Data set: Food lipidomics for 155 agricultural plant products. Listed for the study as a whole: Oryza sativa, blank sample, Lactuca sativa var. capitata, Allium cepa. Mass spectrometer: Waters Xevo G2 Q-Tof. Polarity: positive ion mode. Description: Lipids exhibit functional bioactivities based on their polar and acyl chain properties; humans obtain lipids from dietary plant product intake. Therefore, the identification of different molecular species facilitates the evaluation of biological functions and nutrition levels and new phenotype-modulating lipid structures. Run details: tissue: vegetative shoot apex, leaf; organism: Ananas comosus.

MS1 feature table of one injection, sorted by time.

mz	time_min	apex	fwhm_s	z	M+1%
887.7153	7.08	9.8e2	2	-	-
714.6623	7.08	8.3e2	3	-	-
169.1350	7.08	7.6e2	23	-	-
942.6659	7.08	6.6e2	2	-	-
718.5352	7.08	6.5e2	12	-	-
427.3758	7.08	5.4e2	10	-	-
687.6204	7.08	4.8e2	7	-	-
1013.8200	7.08	3.6e2	3	-	-
787.4464	7.08	3.6e2	8	-	-
670.5692	7.08	3.5e2	5	-	-
391.2793	7.09	1.8e3	7	-	-
149.0242	7.09	1.1e3	23	-	-
783.6824	7.09	8.6e2	3	-	-
687.6376	7.09	8.2e2	7	-	-
696.6154	7.09	7.3e2	6	1	39
714.4958	7.09	7.1e2	7	-	-
889.7703	7.09	6.1e2	11	-	-
1016.7572	7.09	5.4e2	6	-	-
1059.7925	7.09	4.9e2	3	-	-
858.7020	7.09	3.9e2	3	-	-
840.6910	7.09	1.1e3	7	-	-
941.6484	7.09	6.2e2	7	-	-
912.7549	7.09	4.7e2	11	-	-
1048.8449	7.09	4.2e2	4	-	-
1045.0810	7.09	4.2e2	4	-	-
826.6791	7.10	9.8e2	8	-	-
327.3042	7.10	3.8e2	6	-	-
903.5294	7.11	2.0e3	5	1	62
391.2860	7.11	1.8e3	6	-	-
840.6797	7.11	1.5e3	4	-	-
826.6624	7.11	8.8e2	6	1	50
807.5379	7.11	7.1e2	8	1	63
882.7004	7.11	6.8e2	8	-	-
139.1240	7.11	6.0e2	8	-	-
885.5766	7.11	4.6e2	3	-	-
237.1144	7.11	4.4e2	4	-	-
818.7336	7.13	7.0e2	7	-	-
635.6280	7.13	6.4e2	9	-	-
710.6708	7.13	5.4e2	9	-	-
203.1788	7.13	4.4e2	4	-	-
688.4830	7.13	4.2e2	10	-	-
861.5386	7.15	1.6e3	8	-	-
191.1068	7.15	1.6e3	6	-	-
690.5051	7.15	1.3e3	12	1	40
611.5553	7.15	9.1e2	6	1	30
635.6372	7.15	7.0e2	8	-	-
789.6048	7.15	6.8e2	6	-	-
719.5345	7.15	6.2e2	8	-	-
151.0757	7.15	6.2e2	6	-	-
273.2528	7.15	5.7e2	6	-	-
155.1180	7.15	5.0e2	5	-	-
673.4716	7.15	4.7e2	7	-	-
842.7126	7.15	4.2e2	10	-	-
395.2961	7.15	4.1e2	6	-	-
177.1652	7.15	3.5e2	8	-	-
1443.0052	7.17	1.5e3	6	-	-
808.6789	7.17	1.2e3	7	1	64
594.4834	7.17	9.5e2	9	-	-
1041.8083	7.17	7.2e2	9	1	65
205.1222	7.17	6.5e2	5	-	-
697.4897	7.17	5.9e2	8	-	-
782.5871	7.17	5.5e2	8	-	-
1039.8582	7.17	4.3e2	7	-	-
928.7491	7.20	6.8e2	7	-	-
1080.8623	7.20	6.6e2	9	-	-
692.5412	7.20	5.0e2	7	-	-
726.6489	7.20	4.7e2	8	-	-
183.1454	7.20	3.7e2	3	-	-
985.8079	7.21	8.3e2	5	1	57
1081.8797	7.21	5.4e2	9	-	-
652.6318	7.22	1.4e3	2	-	-
760.5807	7.22	7.3e2	11	-	-
1037.8485	7.22	1.6e3	3	-	-
576.5745	7.22	1.2e3	4	-	-
623.6132	7.22	6.0e2	2	-	-
1001.3920	7.22	3.8e2	2	-	-
887.5583	7.22	3.7e2	3	-	-
900.7382	7.23	1.6e3	4	-	-
1453.0022	7.23	8.6e2	3	-	-
559.5468	7.23	7.0e2	2	-	-
692.5073	7.23	5.2e2	2	-	-
884.6371	7.23	4.2e2	3	-	-
298.2716	7.23	1.4e3	2	-	-
785.6734	7.23	7.8e2	3	-	-
1064.8518	7.23	6.8e2	2	-	-
794.7581	7.23	5.9e2	2	-	-
888.7746	7.23	5.6e2	2	-	-
560.5423	7.23	5.2e2	2	-	-
668.6519	7.23	5.2e2	2	-	-
872.6702	7.23	5.1e2	2	-	-
594.5005	7.23	4.8e2	2	-	-
171.1469	7.23	4.6e2	9	-	-
397.3734	7.23	4.3e2	2	-	-
717.6859	7.23	3.5e2	2	-	-
873.5836	7.24	1.5e3	6	-	-
125.1082	7.24	1.0e3	2	-	-
190.9576	7.24	8.6e2	3	-	-
188.9601	7.24	8.4e2	11	-	-
718.5175	7.24	5.0e2	5	-	-
1001.0600	7.24	4.6e2	2	-	-
892.7087	7.24	4.2e2	1	-	-
576.5664	7.24	1.1e3	2	-	-
594.4775	7.24	9.4e2	7	-	-
898.7314	7.24	6.9e2	5	-	-
764.6732	7.24	6.3e2	3	-	-
782.5676	7.24	6.2e2	9	-	-
882.7516	7.24	4.1e2	2	-	-
869.3191	7.24	4.1e2	1	-	-
171.1548	7.24	4.0e2	3	-	-
902.7394	7.24	3.8e2	2	-	-
698.6637	7.25	1.6e3	6	1	47
737.6650	7.25	1.1e3	4	-	-
737.7005	7.25	1.5e3	3	-	-
624.6401	7.25	1.4e3	5	-	-
650.6506	7.25	1.1e3	4	-	-
147.9334	7.25	1.1e3	3	-	-
1452.0083	7.25	1.0e3	6	-	-
784.5738	7.25	6.6e2	11	-	-
1474.9937	7.25	4.0e2	3	-	-
883.7269	7.25	4.0e2	3	1	86
623.6326	7.26	1.4e3	5	-	-
624.6274	7.26	1.2e3	5	-	-
1472.0312	7.26	5.2e2	3	-	-
739.6863	7.26	4.3e2	3	-	-
874.5732	7.26	3.8e2	3	-	-
1062.8772	7.26	1.3e3	3	-	-
885.5385	7.26	6.2e2	4	-	-
899.7199	7.26	5.7e2	3	-	-
869.9879	7.26	3.9e2	3	-	-
1473.9903	7.27	7.4e2	5	-	-
840.7059	7.27	6.7e2	3	1	69
882.7333	7.27	5.3e2	4	-	-
818.7231	7.27	4.4e2	5	-	-
674.6335	7.28	1.1e3	2	-	-
901.7365	7.28	8.2e2	3	-	-
1473.9661	7.28	5.1e2	3	-	-
714.5071	7.28	1.1e3	12	-	-
760.5891	7.28	1.0e3	1	-	-
862.6037	7.28	9.6e2	2	1	59
714.6577	7.28	6.0e2	5	1	71
167.0366	7.28	4.7e2	2	-	-
885.5561	7.29	1.2e3	1	-	-
139.1256	7.29	5.9e2	3	-	-
301.2192	7.29	5.3e2	2	-	-
1024.3011	7.29	4.8e2	2	-	-
787.5976	7.29	4.4e2	6	-	-
625.6353	7.29	3.6e2	5	-	-
984.2776	7.29	1.7e3	5	1	42
188.9587	7.29	8.5e2	5	-	-
595.4869	7.29	7.0e2	2	-	-
898.7050	7.29	4.0e2	1	-	-
717.5266	7.29	4.6e2	2	-	-
765.6995	7.29	4.3e2	2	-	-
886.5365	7.29	4.0e2	2	-	-
886.7257	7.30	1.7e3	6	-	-
651.4040	7.30	9.3e2	4	1	49
862.6158	7.30	8.9e2	3	-	-
663.6328	7.30	4.8e2	4	-	-
1025.8494	7.30	4.1e2	4	-	-
534.4192	7.30	4.1e2	4	-	-
898.7509	7.30	3.8e2	4	-	-
427.3666	7.30	3.7e2	4	-	-
1023.3075	7.30	8.5e2	5	1	49
1022.3078	7.30	7.6e2	3	-	-
819.7303	7.30	7.2e2	4	1	42
786.9282	7.30	7.0e2	2	-	-
784.5809	7.30	6.0e2	3	1	47
728.6932	7.30	5.9e2	2	-	-
738.7177	7.30	4.6e2	1	-	-
900.7328	7.31	1.9e3	3	-	-
427.3807	7.31	8.0e2	2	-	-
577.5083	7.31	4.9e2	1	-	-
784.5393	7.31	4.0e2	4	-	-
128.1093	7.31	4.8e2	7	-	-
171.1513	7.32	9.0e2	1	-	-
869.6509	7.32	5.6e2	7	-	-
886.5532	7.32	5.2e2	2	-	-
129.1033	7.32	4.7e2	15	-	-
693.5260	7.32	4.2e2	3	-	-
391.2845	7.32	2.0e3	9	-	-
900.7394	7.32	1.4e3	15	-	-
887.7260	7.32	9.4e2	7	-	-
465.5011	7.32	9.3e2	7	-	-
766.7211	7.32	9.2e2	4	-	-
188.9532	7.32	7.1e2	2	-	-
855.6514	7.32	4.8e2	3	-	-
664.6314	7.32	4.6e2	2	-	-
183.1505	7.32	3.8e2	2	-	-
1021.3065	7.33	8.6e2	3	-	-
114.0929	7.33	7.1e2	1	-	-
301.2128	7.33	4.8e2	4	-	-
1023.2900	7.33	4.6e2	3	-	-
854.6426	7.33	6.4e2	4	3	129
765.7266	7.33	4.8e2	2	-	-
718.5464	7.33	4.8e2	7	-	-
759.5653	7.33	4.0e2	2	-	-
626.6035	7.34	1.0e3	5	-	-
855.3068	7.34	6.2e2	3	-	-
1063.8584	7.34	4.5e2	2	-	-
594.4722	7.34	4.0e2	3	-	-
